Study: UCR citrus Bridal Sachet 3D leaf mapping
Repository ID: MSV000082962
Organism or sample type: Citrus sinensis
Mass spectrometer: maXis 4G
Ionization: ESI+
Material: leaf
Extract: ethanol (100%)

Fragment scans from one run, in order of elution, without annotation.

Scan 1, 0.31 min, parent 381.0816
84.038	23
115.015	15
116.067	241
118.034	20
159.112	16
169.021	21
169.122	27
175.056	17
177.054	26
185.159	18
199.050	15
217.009	23
218.143	16
220.118	43
221.091	18
223.056	15
241.067	19
242.264	27
258.103	24
266.114	18
267.005	34
267.072	18
302.024	16
339.047	21
339.106	20
355.054	18
379.156	89
381.081	999

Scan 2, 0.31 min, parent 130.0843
84.041	44
84.077	253
86.094	25
128.019	13
130.084	999

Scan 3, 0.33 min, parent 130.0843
83.008	14
84.040	94
84.076	271
86.093	23
123.011	13
130.084	999

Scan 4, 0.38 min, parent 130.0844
83.010	71
84.036	80
84.075	231
85.060	76
100.938	47
111.078	52
113.975	64
130.085	999

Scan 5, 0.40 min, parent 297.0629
105.030	999
106.025	92
117.052	126
123.045	92
130.065	58
136.060	55
143.038	95
161.024	77
165.038	110
166.055	80
167.070	61
185.168	58
205.010	113
210.986	92
235.116	80
239.052	120
242.018	74
248.983	92
251.050	80
254.972	58
260.042	83
260.123	92
268.996	92
269.060	80
279.063	92
281.041	67
281.109	74
295.066	101

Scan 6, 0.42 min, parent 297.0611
95.046	69
97.019	76
105.031	999
106.028	99
133.006	82
134.078	76
145.040	63
149.012	96
166.132	63
167.088	86
168.103	69
177.060	56
188.073	69
188.929	56
189.038	46
218.992	73
232.079	49
235.054	99
241.922	66
249.074	79
251.169	73
262.057	63
263.077	66
267.114	89
279.044	69
295.175	66
295.314	112
297.059	102

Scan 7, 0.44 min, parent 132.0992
85.085	56
86.063	180
86.093	999
86.953	48
95.009	80
129.037	93
132.099	655

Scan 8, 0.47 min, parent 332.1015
101.019	98
105.030	999
106.036	98
108.079	91
121.031	203
123.041	224
124.044	182
124.076	158
136.070	105
149.062	182
152.064	70
152.084	189
158.935	88
160.016	70
171.133	67
188.918	84
190.999	84
216.067	95
225.037	67
229.120	70
244.016	81
248.995	98
251.053	242
259.025	105
260.050	74
260.093	74
272.994	74
297.049	182

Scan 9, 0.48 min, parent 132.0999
75.023	151
86.091	999
93.029	104
113.016	108
127.023	90
132.098	518

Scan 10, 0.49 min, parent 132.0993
75.023	64
86.092	999
109.043	81
132.101	206

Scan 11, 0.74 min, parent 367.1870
98.057	45
107.065	30
145.021	33
157.091	31
160.073	201
167.111	20
169.117	23
170.065	31
177.053	43
203.046	51
207.027	28
230.130	48
233.033	47
273.064	30
282.110	30
309.040	28
318.889	38
319.051	45
322.130	68
322.169	26
330.743	38
351.215	38
365.133	57
365.191	21
367.190	999

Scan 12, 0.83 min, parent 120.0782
78.973	151
120.079	999

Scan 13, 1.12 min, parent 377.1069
90.065	65
97.019	86
119.047	82
127.035	278
128.002	89
145.026	82
147.042	237
151.039	86
158.991	117
171.033	86
196.109	89
213.109	65
215.071	62
218.108	76
231.058	76
236.966	69
256.026	76
261.062	93
287.053	72
291.104	65
291.137	86
333.118	896
334.117	72
336.671	69
337.051	72
359.166	110
360.098	76
377.110	999

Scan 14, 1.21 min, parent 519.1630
105.030	65
118.060	53
132.082	71
143.070	91
146.029	81
146.061	230
147.062	53
159.092	152
177.053	85
182.076	51
186.078	51
188.069	999
189.073	171
191.068	51
197.010	53
205.009	59
205.098	637
206.111	181
207.073	93
253.006	63
271.063	57
320.971	61
341.134	53
367.050	57
369.085	57
381.098	71
468.146	53
517.206	57

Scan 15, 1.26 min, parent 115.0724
80.104	56
90.951	39
95.043	88
97.061	249
109.956	75
115.073	999

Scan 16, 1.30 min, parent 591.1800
84.039	41
118.061	70
136.085	47
146.059	117
147.064	47
188.070	912
189.073	110
205.097	999
206.100	145
219.022	64
236.109	41
305.001	50
319.094	46
325.072	44
341.675	46
457.119	50
475.127	46

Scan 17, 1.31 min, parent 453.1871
84.036	80
105.033	232
126.967	94
132.008	80
141.124	90
149.125	101
153.112	97
160.076	496
178.120	83
188.068	118
198.059	90
202.089	250
205.093	111
205.139	146
212.127	87
217.074	83
238.063	104
249.104	101
264.955	87
285.077	125
315.080	111
386.999	87
387.082	108
404.123	121
409.190	142
413.191	90
451.180	215
453.190	999

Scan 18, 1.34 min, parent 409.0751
81.021	46
83.044	46
85.019	47
88.070	59
99.077	59
135.040	46
145.085	49
162.054	51
165.044	61
177.052	118
199.033	334
217.050	49
233.024	192
245.110	76
251.993	63
259.101	57
260.124	53
263.001	72
285.081	53
297.063	47
308.000	57
349.203	66
353.026	59
376.110	57
391.052	49
407.144	65
407.196	70
409.079	999

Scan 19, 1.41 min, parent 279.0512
105.009	60
105.031	999
135.068	100
152.069	71
161.012	64
168.999	85
176.972	75
186.091	92
199.026	107
203.061	46
215.168	132
218.086	71
221.038	107
223.064	57
241.071	57
257.104	57
259.093	92
277.126	92

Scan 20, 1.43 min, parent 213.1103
89.055	223
107.049	86
134.086	110
147.035	103
151.111	82
153.079	69
195.120	51
211.038	134
213.108	999

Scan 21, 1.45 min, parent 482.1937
145.028	48
149.055	61
160.075	57
177.055	154
185.055	48
219.029	40
231.077	46
241.075	45
247.091	44
256.057	54
261.131	145
278.108	101
319.137	999
320.138	62
399.105	45
423.184	70
464.190	57
482.200	239

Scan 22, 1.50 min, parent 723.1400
105.031	65
117.030	51
129.085	57
143.083	70
145.024	69
146.030	73
147.049	83
149.063	46
162.022	95
167.105	57
169.067	47
177.053	930
178.058	233
199.033	214
205.066	55
233.025	408
259.112	168
315.074	49
325.069	47
337.058	302
373.180	126
406.163	198
407.171	64
409.074	999
410.073	232
411.075	83
411.121	77
617.050	47

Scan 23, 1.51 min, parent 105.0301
81.028	161
86.930	129
105.030	999

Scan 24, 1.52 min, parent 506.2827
89.057	163
130.051	47
133.082	122
145.023	48
177.110	90
283.190	42
327.202	999
328.204	154
329.207	45
504.226	43
506.280	271

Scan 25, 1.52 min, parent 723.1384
87.040	71
105.030	48
108.037	46
117.027	61
124.075	53
177.054	855
178.055	154
179.060	57
189.117	49
199.035	165
215.011	72
231.047	54
233.022	262
259.105	76
261.112	50
267.015	69
309.012	48
337.054	294
338.056	69
378.047	49
380.068	48
382.170	67
406.162	276
407.151	50
408.164	76
409.076	999
410.076	145
412.090	50

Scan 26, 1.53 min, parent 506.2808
89.055	165
133.084	216
177.109	47
221.138	47
239.148	42
327.202	999
328.205	195
506.274	281

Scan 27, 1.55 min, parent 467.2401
86.022	52
105.015	92
109.098	52
116.981	50
127.036	67
139.110	63
150.054	70
157.060	67
160.070	209
167.099	59
171.078	54
202.082	52
204.092	55
220.099	81
231.994	50
234.075	50
251.016	55
261.093	48
291.153	54
305.126	55
306.091	48
343.105	48
353.055	50
364.152	54
420.173	59
465.191	70
465.214	98
467.239	999

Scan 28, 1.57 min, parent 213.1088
111.111	37
132.960	41
150.065	35
151.080	34
157.074	37
184.093	53
195.120	28
213.108	999

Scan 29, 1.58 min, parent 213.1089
109.025	32
122.058	36
143.106	60
183.096	39
193.002	45
195.121	37
198.968	39
213.109	999

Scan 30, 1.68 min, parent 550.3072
89.056	104
133.084	185
177.052	50
177.111	116
283.177	40
371.228	999
372.233	125
550.307	535

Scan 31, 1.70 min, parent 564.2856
89.057	250
101.018	104
103.034	184
120.068	121
131.066	104
133.084	392
134.090	104
145.047	104
167.146	111
177.055	468
178.058	198
178.088	128
178.116	101
207.062	184
215.076	121
287.056	156
291.031	340
297.161	184
313.078	187
349.193	104
349.308	111
369.129	128
385.207	999
386.214	350
388.134	128
407.180	215
433.116	472
564.290	565

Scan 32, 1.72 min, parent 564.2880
85.024	359
89.055	244
147.063	351
167.066	503
177.052	267
183.062	320
205.124	236
205.135	267
207.071	366
233.051	297
269.034	236
283.106	236
284.075	297
291.041	359
313.074	923
337.075	275
345.113	442
353.099	282
383.254	275
385.207	999
385.243	496
407.191	259
415.113	343
433.107	351
433.140	297
496.188	297
517.149	267
564.292	564

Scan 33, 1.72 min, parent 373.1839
89.056	179
117.027	105
120.062	118
145.025	144
147.046	240
155.096	153
159.110	109
161.014	113
164.037	144
177.110	266
191.143	135
209.072	135
209.155	113
212.060	122
216.072	131
219.117	105
238.085	209
244.981	122
249.118	170
279.142	109
284.114	126
309.156	240
332.062	161
335.101	113
354.835	109
371.157	161
371.216	122
373.182	999

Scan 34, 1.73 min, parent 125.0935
81.064	263
91.053	76
95.083	178
105.067	245
107.083	268
125.094	999

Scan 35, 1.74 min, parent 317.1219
105.030	236
107.081	46
119.030	37
126.984	90
127.038	93
149.067	83
158.987	70
163.079	120
181.111	80
189.039	63
194.073	56
217.091	63
241.118	46
245.096	80
247.039	60
248.958	66
250.992	63
255.090	50
257.131	73
259.117	153
269.083	110
281.132	70
299.101	60
315.140	156
315.172	60
317.123	999

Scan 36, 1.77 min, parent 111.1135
83.084	72
96.005	117
106.027	54
111.114	999

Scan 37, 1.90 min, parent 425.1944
109.024	80
111.111	98
123.117	74
124.044	80
127.034	74
133.085	86
177.051	123
223.016	98
238.077	163
245.131	74
247.048	80
251.055	80
252.207	74
267.169	86
279.139	111
285.119	74
287.076	98
293.096	77
304.043	114
309.115	80
315.118	101
332.071	101
345.151	114
360.150	86
363.191	157
423.181	184
423.235	86
425.195	999

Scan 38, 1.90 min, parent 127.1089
109.097	999
111.076	139
124.046	75
127.110	656

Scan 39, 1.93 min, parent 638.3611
89.055	200
89.073	72
133.054	49
133.083	264
135.044	53
149.049	46
175.091	52
177.052	86
207.142	49
210.068	53
219.105	80
221.145	88
235.965	46
275.116	55
295.115	72
338.082	57
357.189	79
371.226	82
421.120	53
424.137	53
459.281	831
460.292	289
461.289	104
597.274	55
598.267	47
636.246	74
636.307	135
638.364	999

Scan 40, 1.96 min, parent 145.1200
81.060	66
109.097	819
127.110	999
145.121	139

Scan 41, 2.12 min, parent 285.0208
85.026	122
92.044	209
103.075	72
108.039	384
119.084	84
130.016	68
145.953	68
148.071	99
156.007	999
157.014	186
157.999	160
163.110	76
185.149	156
189.056	72
191.100	84
195.014	118
210.768	103
221.122	95
225.109	114
238.105	95
244.013	84
247.965	80
249.146	76
257.086	122
264.092	76
267.113	103
271.091	72
274.094	125

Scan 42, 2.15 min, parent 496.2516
93.066	297
94.068	119
95.083	193
121.100	141
122.101	219
128.074	123
133.097	130
145.050	126
146.058	119
149.092	141
150.091	186
151.072	130
167.106	446
207.066	267
245.069	171
278.132	149
287.038	234
289.053	999
293.135	249
311.153	739
318.101	137
425.146	119
437.234	197
460.237	212
478.254	149
493.197	174
493.710	119
496.248	412

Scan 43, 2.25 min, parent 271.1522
83.042	33
99.041	25
109.025	27
120.090	31
130.085	18
135.078	31
158.994	14
169.065	25
181.076	36
187.073	14
201.079	23
229.060	23
243.021	33
243.094	40
247.071	27
253.190	41
254.069	14
257.136	19
271.152	999

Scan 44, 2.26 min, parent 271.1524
105.931	22
173.011	27
181.073	21
197.111	40
207.168	30
234.992	25
242.090	17
247.104	51
251.085	36
254.184	28
271.154	999

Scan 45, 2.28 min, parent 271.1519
131.085	25
144.956	23
149.005	19
191.023	16
198.058	27
202.130	15
207.052	11
209.116	11
213.005	14
214.978	21
220.093	16
225.036	15
232.007	21
235.978	14
238.032	20
243.016	21
247.087	44
251.086	21
258.056	17
261.029	16
261.104	47
269.126	20
271.152	999

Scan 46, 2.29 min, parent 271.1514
109.024	10
131.049	15
132.959	12
147.065	10
148.068	10
150.135	11
152.061	19
165.090	13
173.060	13
187.046	13
207.052	26
208.963	9
214.070	19
222.037	14
230.081	11
231.046	11
244.166	12
247.080	14
247.108	17
251.134	11
252.091	43
253.180	14
261.059	11
263.069	19
271.152	999

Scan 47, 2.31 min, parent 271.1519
84.954	12
117.087	16
121.081	10
123.115	9
127.040	16
149.014	12
151.037	10
178.052	16
183.078	19
191.009	10
192.147	10
201.001	8
229.081	7
237.020	11
243.083	15
244.020	6
247.015	9
247.077	10
248.079	14
249.020	12
251.077	13
269.139	8
271.151	999

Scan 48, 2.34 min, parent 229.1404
85.023	161
97.026	59
119.942	98
121.027	114
128.039	74
145.935	94
149.062	94
181.945	67
181.964	74
193.125	106
194.972	67
212.204	90
215.060	94
229.140	999

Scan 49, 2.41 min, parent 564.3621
89.055	359
133.085	315
145.025	175
147.046	68
177.054	999
177.111	136
178.057	44
207.065	124
221.147	71
283.066	72
313.068	118
341.125	45
371.227	45
397.254	47
415.109	58
433.114	223
434.116	44
503.305	52
547.333	876
548.338	222
549.351	71
562.246	47
564.363	966

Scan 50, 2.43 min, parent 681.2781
107.086	78
174.054	89
190.048	93
194.093	91
204.067	80
245.097	111
249.112	87
249.136	139
255.119	156
259.107	267
260.111	236
301.119	453
319.127	999
326.134	97
327.134	113
336.130	85
337.140	563
337.241	100
338.144	338
345.139	124
346.147	102
448.193	76
477.146	85
482.223	93
494.189	100
501.237	76
526.222	85
679.221	100

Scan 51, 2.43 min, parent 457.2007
87.011	351
97.026	365
109.020	500
127.037	796
147.039	459
160.078	931
177.053	419
180.991	472
192.099	405
201.036	351
207.096	391
208.070	338
209.142	446
231.051	527
245.096	405
247.039	378
249.077	675
258.132	459
289.091	675
314.083	432
314.119	472
333.016	351
343.187	472
396.133	554
413.175	635
418.232	365
441.191	472
455.223	999
